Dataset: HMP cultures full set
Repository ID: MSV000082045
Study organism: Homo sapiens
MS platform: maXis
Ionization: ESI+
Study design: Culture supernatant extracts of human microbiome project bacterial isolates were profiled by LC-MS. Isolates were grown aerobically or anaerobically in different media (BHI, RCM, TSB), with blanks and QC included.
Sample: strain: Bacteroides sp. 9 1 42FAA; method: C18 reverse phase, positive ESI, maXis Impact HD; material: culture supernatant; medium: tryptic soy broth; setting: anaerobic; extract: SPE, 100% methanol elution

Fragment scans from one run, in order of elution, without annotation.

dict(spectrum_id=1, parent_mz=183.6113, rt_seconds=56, ions={110.071: 100, 178.136: 34, 86.098: 14, 116.072: 13, 179.145: 10, 141.957: 10, 138.069: 8, 155.094: 7, 159.967: 7, 156.077: 7, 121.076: 7, 124.037: 6, 182.084: 5, 109.077: 5, 164.072: 4, 166.063: 4, 81.043: 4, 121.036: 4, 123.093: 4, 164.120: 4, 148.090: 4, 132.070: 3})

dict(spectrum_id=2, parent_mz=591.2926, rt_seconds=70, ions={591.291: 100, 332.144: 38, 223.155: 25, 110.070: 24, 178.133: 16, 474.249: 13, 251.149: 12, 84.082: 8, 582.285: 7, 157.098: 7, 129.104: 7, 424.715: 6, 224.155: 5, 240.134: 5, 474.752: 5, 235.090: 5, 426.224: 4, 86.099: 4, 252.150: 4, 582.779: 3, 139.091: 3, 239.148: 3})

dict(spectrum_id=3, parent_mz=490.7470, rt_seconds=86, ions={360.689: 100, 361.191: 41, 116.071: 13, 361.691: 7, 129.102: 6, 110.071: 6, 244.130: 4, 245.132: 4, 488.251: 3, 217.135: 3, 303.156: 3, 341.183: 3, 289.159: 3, 489.245: 2, 226.119: 2, 84.082: 2})

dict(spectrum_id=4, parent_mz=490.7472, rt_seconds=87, ions={360.689: 100, 361.189: 36, 116.070: 13, 361.692: 10, 110.071: 9, 129.101: 8, 244.128: 5, 84.081: 4, 176.119: 4, 303.157: 4, 341.180: 4, 488.256: 3, 217.132: 3, 120.080: 3, 352.173: 2, 156.076: 2})

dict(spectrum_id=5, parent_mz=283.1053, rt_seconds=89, ions={283.102: 100, 130.068: 21, 169.078: 16, 188.005: 12, 86.098: 11, 98.059: 10, 162.054: 10, 126.090: 9, 197.130: 9, 110.057: 9, 110.070: 9, 130.097: 9, 168.100: 9, 116.058: 9, 171.097: 9, 102.052: 8, 273.116: 8, 84.957: 8, 101.068: 8, 144.998: 8, 157.131: 8, 107.048: 7})

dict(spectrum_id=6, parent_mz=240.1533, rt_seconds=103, ions={86.096: 100, 110.070: 83, 166.065: 28, 234.117: 17, 105.066: 14, 178.138: 14, 223.151: 13, 198.063: 11, 116.073: 10, 235.104: 10, 138.068: 10, 169.079: 10, 217.150: 10, 188.934: 9, 93.039: 9, 111.099: 8, 102.983: 8, 127.043: 8, 137.066: 8, 161.109: 8, 102.058: 8, 120.053: 8})

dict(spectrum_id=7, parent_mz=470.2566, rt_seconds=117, ions={244.130: 100, 181.134: 30, 199.091: 13, 147.076: 11, 245.187: 11, 245.134: 10, 209.128: 9, 130.049: 8, 82.064: 7, 151.090: 7, 452.249: 7, 227.086: 7, 181.097: 7, 229.099: 6, 86.095: 5, 153.132: 5, 129.101: 5, 128.108: 4, 123.094: 4, 182.138: 4, 152.091: 4, 163.059: 4})

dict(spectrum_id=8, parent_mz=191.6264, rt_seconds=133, ions={110.071: 100, 86.096: 67, 138.065: 9, 166.062: 8, 111.072: 6, 87.099: 6, 178.137: 5, 139.068: 3, 156.075: 3, 95.060: 2, 123.089: 2})

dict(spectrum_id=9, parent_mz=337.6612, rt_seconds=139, ions={244.116: 100, 143.110: 74, 147.069: 21, 233.117: 20, 171.104: 17, 130.043: 17, 227.091: 13, 261.109: 12, 245.119: 10, 136.068: 9, 84.040: 7, 120.074: 5, 144.113: 5, 268.152: 5, 101.065: 3, 234.121: 2, 115.080: 2})

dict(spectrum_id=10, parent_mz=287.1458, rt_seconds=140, ions={116.064: 100, 214.118: 68, 142.090: 39, 186.125: 21, 120.075: 19, 112.081: 17, 127.080: 14, 169.100: 12, 86.091: 12, 117.066: 8, 155.073: 7, 84.076: 7, 157.100: 6, 113.066: 6, 197.092: 5, 110.064: 5, 143.109: 5, 217.121: 5, 215.118: 4, 98.056: 4, 129.097: 4, 115.080: 4})

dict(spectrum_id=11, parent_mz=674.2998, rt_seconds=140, ions={244.111: 100, 504.207: 75, 674.299: 22, 147.065: 20, 505.210: 19, 233.111: 14, 245.113: 12, 261.103: 8, 268.146: 6, 431.196: 5, 143.107: 5, 130.040: 5, 136.066: 5, 227.086: 5, 171.099: 3, 407.163: 3, 506.214: 3, 403.204: 3, 234.114: 2})

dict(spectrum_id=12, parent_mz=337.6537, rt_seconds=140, ions={244.111: 100, 143.107: 90, 171.100: 21, 233.110: 18, 147.066: 16, 261.104: 14, 229.138: 14, 130.040: 13, 136.064: 12, 245.113: 11, 120.072: 11, 86.089: 11, 84.038: 11, 227.088: 10, 272.116: 10, 268.144: 8, 129.092: 8, 84.073: 7, 110.063: 7, 115.078: 6, 144.110: 6, 159.080: 6})

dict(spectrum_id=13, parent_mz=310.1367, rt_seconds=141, ions={244.142: 100, 104.042: 79, 217.113: 17, 147.099: 15, 245.108: 13, 245.123: 13, 120.069: 12, 84.072: 11, 226.133: 9, 129.089: 9, 286.139: 9, 130.073: 6, 199.097: 4, 105.045: 4, 279.088: 3, 106.039: 3, 310.138: 3, 251.096: 3, 201.087: 2, 300.142: 2, 181.079: 2})

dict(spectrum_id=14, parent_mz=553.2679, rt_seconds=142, ions={244.100: 100, 553.268: 75, 245.086: 22, 147.059: 19, 211.119: 14, 183.127: 13, 310.176: 8, 343.156: 7, 130.034: 7, 136.059: 5, 86.086: 5, 440.197: 5, 227.075: 5, 120.066: 5, 169.113: 4, 246.087: 3, 407.217: 2, 98.048: 2, 283.109: 2})

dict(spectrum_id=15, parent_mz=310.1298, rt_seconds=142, ions={244.136: 100, 104.040: 99, 120.067: 27, 217.108: 20, 84.070: 20, 136.046: 19, 147.096: 14, 129.087: 13, 130.070: 12, 226.129: 11, 245.140: 11, 245.114: 11, 245.102: 10, 84.034: 9, 251.091: 9, 130.035: 8, 279.084: 8, 286.130: 7, 86.086: 6, 116.057: 6, 106.036: 4, 238.101: 4})

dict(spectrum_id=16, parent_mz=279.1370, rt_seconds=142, ions={86.086: 100, 166.067: 12, 84.035: 11, 211.117: 10, 120.066: 10, 84.070: 10, 130.034: 9, 244.100: 8, 129.089: 8, 87.089: 7, 183.127: 7, 136.059: 6, 227.075: 6, 197.142: 5, 279.138: 5, 169.112: 5, 116.056: 5, 118.072: 3, 215.114: 3, 197.104: 3, 147.055: 3, 107.036: 3})

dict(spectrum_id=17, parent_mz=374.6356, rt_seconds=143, ions={244.131: 100, 167.058: 68, 233.062: 39, 185.066: 32, 217.103: 18, 147.092: 15, 245.114: 13, 104.038: 11, 215.055: 10, 84.032: 9, 84.069: 9, 102.040: 9, 130.068: 9, 226.123: 8, 120.063: 8, 129.084: 8, 168.061: 6, 122.043: 5, 243.045: 5, 140.051: 4, 340.085: 4, 234.065: 3})

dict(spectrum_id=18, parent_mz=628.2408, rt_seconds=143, ions={415.160: 100, 416.163: 22, 284.083: 13, 155.060: 12, 628.240: 9, 186.098: 9, 127.068: 6, 141.082: 4, 243.099: 4, 214.089: 4, 187.045: 3, 197.100: 3, 169.073: 3, 256.092: 3, 417.165: 2, 159.053: 2, 497.163: 2, 285.087: 2})

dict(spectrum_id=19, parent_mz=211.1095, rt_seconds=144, ions={211.109: 100, 183.119: 12, 86.082: 12, 154.048: 12, 138.105: 6, 98.044: 5, 114.072: 3, 155.129: 3, 155.054: 2, 153.040: 2, 127.065: 1, 194.085: 1, 184.126: 1, 139.105: 1})

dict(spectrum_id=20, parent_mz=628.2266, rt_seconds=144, ions={415.150: 100, 416.154: 22, 155.056: 17, 284.077: 13, 186.093: 11, 127.065: 10, 628.225: 9, 243.094: 6, 141.080: 5, 214.084: 5, 197.097: 4, 187.041: 4, 169.070: 3, 159.050: 3, 132.080: 3, 256.087: 3, 285.081: 2, 417.157: 2, 626.233: 2, 497.154: 2, 120.061: 2, 302.086: 2})

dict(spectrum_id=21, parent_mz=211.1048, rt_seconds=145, ions={211.105: 100, 86.080: 17, 154.045: 13, 183.115: 11, 98.042: 7, 138.102: 7, 155.125: 3, 114.069: 3, 155.050: 2, 153.036: 2, 127.063: 1, 184.119: 1, 137.045: 1, 156.129: 1, 87.083: 1, 167.124: 1, 209.091: 1, 194.082: 1, 99.045: 1})

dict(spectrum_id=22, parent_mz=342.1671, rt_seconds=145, ions={229.107: 100, 342.167: 21, 86.078: 16, 230.110: 11, 211.100: 10, 199.139: 10, 183.111: 8, 227.128: 5, 231.119: 3})

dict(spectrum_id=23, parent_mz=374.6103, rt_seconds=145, ions={244.115: 100, 167.047: 68, 233.048: 41, 185.053: 31, 217.088: 19, 147.082: 18, 120.056: 14, 245.113: 13, 84.027: 12, 215.039: 12, 84.063: 11, 226.109: 10, 102.034: 10, 86.078: 9, 104.030: 9, 129.075: 9, 130.059: 8, 116.046: 7, 168.049: 7, 243.030: 5, 234.050: 5, 122.034: 5})

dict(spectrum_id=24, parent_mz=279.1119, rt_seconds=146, ions={120.055: 100, 86.078: 76, 166.051: 14, 279.113: 13, 121.058: 9, 87.082: 5, 103.032: 5, 233.116: 3, 132.074: 3})

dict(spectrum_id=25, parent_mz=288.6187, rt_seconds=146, ions={110.048: 100, 116.046: 70, 251.098: 40, 223.108: 39, 178.096: 27, 86.078: 24, 111.050: 6, 224.111: 5, 252.099: 5, 138.037: 4, 161.076: 3, 206.085: 3, 95.041: 3, 83.042: 3, 117.048: 3, 93.026: 3, 188.032: 2, 179.101: 2})

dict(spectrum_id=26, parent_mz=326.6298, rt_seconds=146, ions={244.073: 100, 185.122: 43, 86.076: 34, 147.042: 25, 169.094: 24, 213.110: 20, 227.050: 16, 130.019: 16, 197.083: 16, 310.141: 15, 245.076: 10, 84.025: 8, 186.125: 4, 191.102: 4, 211.096: 3, 183.107: 3, 311.143: 3, 115.059: 2, 170.097: 2, 198.081: 2, 101.047: 2})

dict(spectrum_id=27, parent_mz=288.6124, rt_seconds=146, ions={110.046: 100, 116.043: 76, 251.092: 48, 223.104: 43, 86.076: 27, 178.093: 23, 252.095: 7, 224.106: 5, 111.048: 4, 117.046: 4, 83.040: 4, 183.108: 3, 138.034: 3, 161.072: 3, 95.039: 3, 206.081: 3, 179.095: 2, 93.023: 2, 211.094: 2})

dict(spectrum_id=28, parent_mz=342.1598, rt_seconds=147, ions={229.102: 100, 342.160: 23, 86.076: 16, 211.095: 10, 230.105: 10, 183.107: 9, 199.134: 7, 227.124: 4, 231.114: 3, 116.044: 2})

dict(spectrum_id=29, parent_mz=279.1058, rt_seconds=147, ions={86.076: 100, 120.053: 66, 166.048: 24, 279.108: 13, 121.056: 8, 87.079: 8, 167.049: 6, 84.024: 5, 103.030: 4, 232.067: 3})

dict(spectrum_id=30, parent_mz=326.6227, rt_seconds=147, ions={244.068: 100, 185.118: 45, 86.074: 36, 169.090: 22, 147.039: 21, 213.106: 17, 197.079: 16, 227.045: 15, 310.135: 14, 130.017: 14, 245.070: 9, 84.022: 7, 186.121: 5, 191.099: 4, 115.057: 3, 311.137: 3, 211.092: 3, 101.044: 2, 198.080: 2, 170.094: 2})

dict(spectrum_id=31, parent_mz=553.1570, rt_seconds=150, ions={553.158: 100, 229.081: 34, 325.084: 19, 230.040: 18, 212.035: 17, 440.109: 17, 343.088: 14, 211.077: 12, 309.047: 10, 167.028: 8, 86.069: 8, 183.091: 7, 195.014: 6, 184.049: 6, 326.072: 6, 245.036: 6, 244.052: 5, 441.114: 5, 267.050: 4, 239.063: 4, 125.031: 4, 120.042: 4})

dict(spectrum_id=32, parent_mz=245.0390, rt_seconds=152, ions={245.039: 100, 154.018: 48, 120.037: 44, 217.055: 9, 153.010: 8, 172.050: 8, 148.020: 4, 98.023: 4, 155.020: 4, 121.041: 3, 103.016: 3, 218.057: 2, 131.000: 2, 125.026: 2, 126.033: 2, 137.020: 2, 91.020: 2, 200.040: 1, 105.032: 1, 228.018: 1, 106.026: 1})

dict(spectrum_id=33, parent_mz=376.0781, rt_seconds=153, ions={229.066: 100, 120.034: 31, 376.078: 31, 217.050: 19, 245.034: 18, 230.069: 10, 86.063: 4, 121.037: 3, 246.037: 2, 132.050: 2, 218.053: 2})

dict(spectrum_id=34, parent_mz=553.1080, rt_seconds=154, ions={326.074: 100, 229.061: 37, 327.077: 18, 200.057: 15, 228.041: 7, 155.054: 6, 86.061: 6, 325.054: 5, 141.045: 4, 230.064: 4, 183.038: 3, 126.003: 2, 328.080: 2})

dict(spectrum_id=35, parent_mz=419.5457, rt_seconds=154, ions={230.014: 100, 337.079: 35, 365.061: 28, 155.015: 25, 217.040: 23, 212.995: 14, 245.023: 14, 183.071: 13, 399.030: 11, 127.032: 10, 252.025: 10, 231.017: 9, 120.029: 8, 86.059: 6, 338.081: 6, 133.004: 5, 240.067: 5, 366.064: 4, 400.031: 3, 302.017: 3, 156.016: 3, 116.020: 2})

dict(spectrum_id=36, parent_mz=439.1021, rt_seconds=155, ions={211.053: 100, 439.103: 83, 183.070: 65, 324.089: 59, 86.059: 44, 229.056: 39, 326.066: 36, 116.020: 25, 325.091: 12, 212.056: 8, 184.072: 8, 98.018: 7, 230.058: 6, 327.069: 5, 126.000: 4, 296.104: 3, 213.068: 3, 342.091: 3, 185.084: 2, 87.062: 2})

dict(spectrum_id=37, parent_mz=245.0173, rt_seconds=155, ions={245.018: 100, 120.026: 61, 154.004: 41, 98.016: 13, 217.036: 8, 152.997: 7, 172.034: 7, 121.029: 5, 155.007: 4, 103.007: 3, 130.989: 2, 126.021: 2, 137.010: 1, 189.054: 1})

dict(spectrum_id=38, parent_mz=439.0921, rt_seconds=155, ions={211.048: 100, 439.092: 82, 324.082: 63, 183.066: 56, 86.057: 55, 229.051: 55, 326.060: 36, 116.018: 31, 325.083: 12, 212.051: 10, 213.064: 9, 327.063: 7, 184.069: 6, 185.080: 6, 98.016: 5, 125.998: 5, 296.097: 5, 230.055: 3, 120.025: 2, 87.061: 2})

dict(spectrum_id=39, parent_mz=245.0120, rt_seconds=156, ions={245.013: 100, 120.024: 50, 154.001: 32, 98.014: 10, 217.030: 9, 152.993: 5, 121.025: 5, 172.029: 4, 103.005: 2, 218.032: 2, 155.003: 2, 91.011: 1, 189.048: 1, 137.007: 1, 125.009: 1})

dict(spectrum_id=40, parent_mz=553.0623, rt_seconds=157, ions={326.048: 100, 229.042: 38, 360.015: 29, 327.050: 16, 263.010: 15, 200.041: 14, 228.022: 6, 86.054: 6, 155.042: 5, 230.046: 5, 325.028: 5, 141.033: 3, 125.993: 3, 183.023: 3, 98.012: 2, 195.016: 2})

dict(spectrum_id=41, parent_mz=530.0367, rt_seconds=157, ions={530.037: 100, 229.042: 50, 383.041: 30, 286.035: 24, 155.005: 22, 120.022: 21, 127.024: 15, 245.008: 12, 217.027: 12, 302.001: 5, 230.044: 5, 512.037: 5, 384.043: 5, 86.054: 4, 246.011: 3, 215.034: 3, 393.019: 3, 399.008: 3, 183.060: 2, 287.037: 2, 240.052: 2, 121.023: 2})

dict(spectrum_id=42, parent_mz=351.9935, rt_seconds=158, ions={135.997: 100, 217.004: 24, 351.993: 14, 136.998: 8, 118.978: 4, 85.024: 3})

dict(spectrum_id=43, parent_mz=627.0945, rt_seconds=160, ions={627.094: 100, 383.073: 90, 229.062: 48, 155.018: 31, 384.075: 18, 127.035: 16, 217.045: 16, 286.061: 16, 120.032: 9, 245.030: 8, 530.082: 7, 230.065: 7, 183.073: 6, 399.040: 6, 230.021: 5, 244.031: 5, 337.088: 4, 365.070: 3, 240.073: 3, 252.033: 3, 531.082: 3, 287.063: 3})

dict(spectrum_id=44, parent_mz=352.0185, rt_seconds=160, ions={136.006: 100, 217.019: 21, 136.991: 14, 352.018: 8, 118.987: 5, 85.030: 4, 120.032: 3, 218.025: 3})

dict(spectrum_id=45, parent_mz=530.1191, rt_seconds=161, ions={229.078: 100, 127.044: 28, 155.029: 22, 530.119: 16, 230.081: 15, 302.048: 11, 376.096: 7, 120.040: 7, 86.067: 5, 399.071: 4, 442.116: 4, 274.064: 3, 303.050: 2, 156.035: 2, 284.042: 2})

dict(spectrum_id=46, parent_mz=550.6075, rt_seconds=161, ions={230.037: 100, 136.030: 24, 365.095: 17, 155.030: 16, 235.065: 16, 337.110: 14, 217.061: 13, 231.039: 11, 263.051: 9, 213.016: 9, 183.088: 8, 245.046: 8, 127.044: 6, 252.049: 5, 366.098: 4, 120.041: 4, 133.017: 4, 360.071: 4, 399.069: 4, 137.033: 3, 86.066: 3, 116.032: 3})

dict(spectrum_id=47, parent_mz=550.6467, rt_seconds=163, ions={230.053: 100, 136.040: 33, 155.041: 24, 235.083: 20, 365.122: 19, 217.076: 16, 337.134: 14, 183.101: 13, 231.054: 11, 245.065: 11, 213.031: 10, 263.070: 9, 127.053: 8, 133.025: 6, 120.048: 6, 360.098: 5, 116.039: 5, 86.074: 4, 366.126: 4, 399.098: 4, 240.107: 4, 252.069: 4})

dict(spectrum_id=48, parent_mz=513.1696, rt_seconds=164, ions={245.058: 100, 120.053: 35, 217.084: 31, 171.110: 30, 455.162: 23, 344.103: 22, 342.105: 20, 227.052: 19, 199.098: 16, 84.025: 14, 86.076: 14, 195.068: 13, 199.063: 12, 126.025: 11, 246.062: 11, 197.083: 10, 486.160: 10, 427.176: 10, 169.094: 9, 98.037: 9, 118.059: 9, 101.048: 8})

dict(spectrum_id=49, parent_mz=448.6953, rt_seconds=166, ions={116.052: 100, 136.054: 78, 120.061: 56, 171.122: 55, 86.083: 48, 229.118: 38, 342.128: 35, 235.107: 33, 217.098: 32, 227.067: 27, 237.086: 25, 199.114: 23, 383.170: 22, 101.054: 21, 137.057: 20, 230.124: 19, 400.145: 18, 236.108: 18, 245.091: 17, 84.031: 17, 384.175: 15, 127.066: 14})

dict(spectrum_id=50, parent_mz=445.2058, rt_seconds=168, ions={136.064: 100, 229.136: 62, 235.124: 60, 383.196: 53, 399.168: 28, 217.115: 20, 155.068: 20, 245.107: 20, 263.117: 15, 286.152: 13, 127.077: 12, 384.201: 11, 116.061: 10, 86.089: 10, 137.068: 9, 120.070: 9, 236.128: 8, 400.171: 8, 230.139: 6, 360.158: 4, 119.039: 4, 246.114: 4})

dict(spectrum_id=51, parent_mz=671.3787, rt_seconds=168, ions={473.252: 100, 474.255: 28, 217.122: 19, 120.075: 15, 279.156: 14, 245.116: 11, 376.204: 10, 671.380: 7, 263.125: 5, 360.174: 5, 171.140: 4, 475.258: 4, 126.048: 3, 167.109: 3, 195.103: 3, 199.134: 3, 98.055: 3, 342.168: 3, 296.182: 3, 377.206: 3, 218.127: 2})

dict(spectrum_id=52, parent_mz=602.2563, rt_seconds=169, ions={360.187: 100, 217.130: 97, 340.129: 82, 116.069: 60, 245.124: 54, 459.200: 52, 167.079: 35, 487.193: 32, 120.078: 24, 263.135: 19, 341.131: 16, 361.189: 15, 229.152: 15, 86.095: 13, 460.203: 13, 218.133: 11, 602.256: 9, 246.127: 8, 215.081: 7, 257.092: 6, 342.124: 6, 583.314: 6})

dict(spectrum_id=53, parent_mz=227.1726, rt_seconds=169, ions={227.172: 100, 86.094: 48, 182.151: 15, 199.179: 12, 154.157: 11, 114.089: 9, 171.110: 3, 87.099: 3, 155.147: 2, 183.158: 2, 84.081: 2, 155.165: 2, 200.182: 2, 200.073: 1, 84.044: 1, 79.051: 1, 181.047: 1, 113.033: 1, 199.216: 1, 95.057: 1, 114.043: 1, 167.132: 1})

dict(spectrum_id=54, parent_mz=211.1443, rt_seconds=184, ions={194.154: 100, 211.146: 89, 195.158: 14, 86.099: 6, 154.075: 6, 138.095: 5, 166.158: 5, 110.059: 5, 109.049: 4, 96.044: 3, 114.091: 3, 183.145: 3, 184.152: 3, 98.053: 3, 153.062: 2, 168.138: 2, 201.087: 2, 154.107: 2, 84.072: 2})

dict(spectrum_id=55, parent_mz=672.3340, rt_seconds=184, ions={326.206: 100, 211.145: 72, 444.188: 70, 319.140: 58, 183.150: 53, 252.062: 49, 347.137: 39, 473.277: 33, 234.052: 29, 229.157: 25, 557.273: 23, 116.067: 22, 86.097: 19, 244.131: 19, 245.118: 15, 474.270: 15, 327.214: 15, 445.197: 15, 320.142: 14, 231.118: 11, 237.091: 9, 344.184: 9})

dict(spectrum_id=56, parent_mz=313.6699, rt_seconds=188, ions={273.135: 100, 116.070: 77, 301.130: 65, 178.061: 50, 160.050: 34, 206.055: 21, 188.045: 20, 277.217: 19, 274.139: 16, 161.056: 9, 186.101: 8, 217.068: 8, 255.122: 8, 183.151: 8, 86.094: 8, 207.061: 7, 242.174: 7, 302.136: 6, 303.132: 6, 120.078: 5, 273.051: 5, 249.162: 4})

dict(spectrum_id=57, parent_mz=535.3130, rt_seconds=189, ions={293.186: 100, 180.102: 76, 265.192: 53, 321.182: 21, 194.118: 20, 196.170: 19, 294.189: 17, 237.196: 12, 182.118: 12, 535.307: 12, 181.111: 8, 322.188: 6, 209.130: 5, 418.235: 5, 224.162: 5, 207.109: 4, 152.110: 4, 183.121: 4, 326.209: 4, 215.146: 3, 266.191: 3, 229.155: 3})

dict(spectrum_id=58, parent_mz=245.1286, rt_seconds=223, ions={245.131: 100, 120.084: 34, 154.073: 14, 198.130: 9, 121.087: 8, 199.129: 8, 210.186: 7, 230.931: 7, 149.137: 6, 187.033: 6, 211.120: 6, 227.062: 5, 98.060: 5, 221.031: 4, 209.957: 4, 217.128: 3, 205.038: 3})

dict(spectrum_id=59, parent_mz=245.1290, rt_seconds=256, ions={217.130: 100, 120.075: 92, 151.009: 69, 153.079: 67, 113.098: 62, 199.966: 62, 155.020: 58, 83.082: 54, 210.156: 54, 84.960: 48, 154.084: 48, 98.059: 42, 131.049: 40, 211.145: 38, 107.085: 37, 233.103: 37, 228.234: 35, 154.065: 33, 201.012: 33, 200.100: 27})

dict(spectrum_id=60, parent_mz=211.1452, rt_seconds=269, ions={211.146: 100, 86.097: 11, 183.152: 7, 154.071: 6, 155.158: 6, 138.124: 5, 98.061: 5, 114.092: 5, 99.064: 3, 141.050: 3, 197.127: 3, 172.965: 3, 153.070: 3, 131.926: 3, 165.992: 2, 170.019: 2, 84.961: 2, 138.143: 2, 111.085: 2, 166.142: 2, 176.894: 2, 195.166: 2})

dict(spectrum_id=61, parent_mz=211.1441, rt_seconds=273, ions={211.146: 100, 138.126: 20, 86.094: 11, 98.060: 6, 130.985: 5, 99.983: 5, 120.079: 5, 183.144: 5, 128.987: 5, 151.092: 4, 99.082: 4, 154.069: 4, 87.110: 4, 97.061: 4, 188.020: 4, 155.147: 3, 137.092: 3})

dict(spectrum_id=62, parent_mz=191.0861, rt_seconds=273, ions={191.082: 100, 189.068: 44, 175.960: 12, 130.042: 11, 122.066: 9, 165.063: 9, 117.966: 9, 163.051: 7, 173.064: 7, 95.046: 6, 181.073: 6, 149.944: 6, 166.079: 5, 98.974: 5, 131.960: 5})

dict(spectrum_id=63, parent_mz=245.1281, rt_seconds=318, ions={245.131: 100, 212.148: 23, 154.072: 20, 98.059: 14, 223.055: 13, 239.099: 13, 203.146: 12, 233.155: 12, 181.092: 11, 146.072: 11, 180.081: 10, 124.086: 10, 125.074: 9, 138.064: 9, 173.936: 9, 202.872: 9, 120.083: 8, 160.089: 8, 197.131: 8, 226.166: 8, 223.019: 8, 128.986: 7})
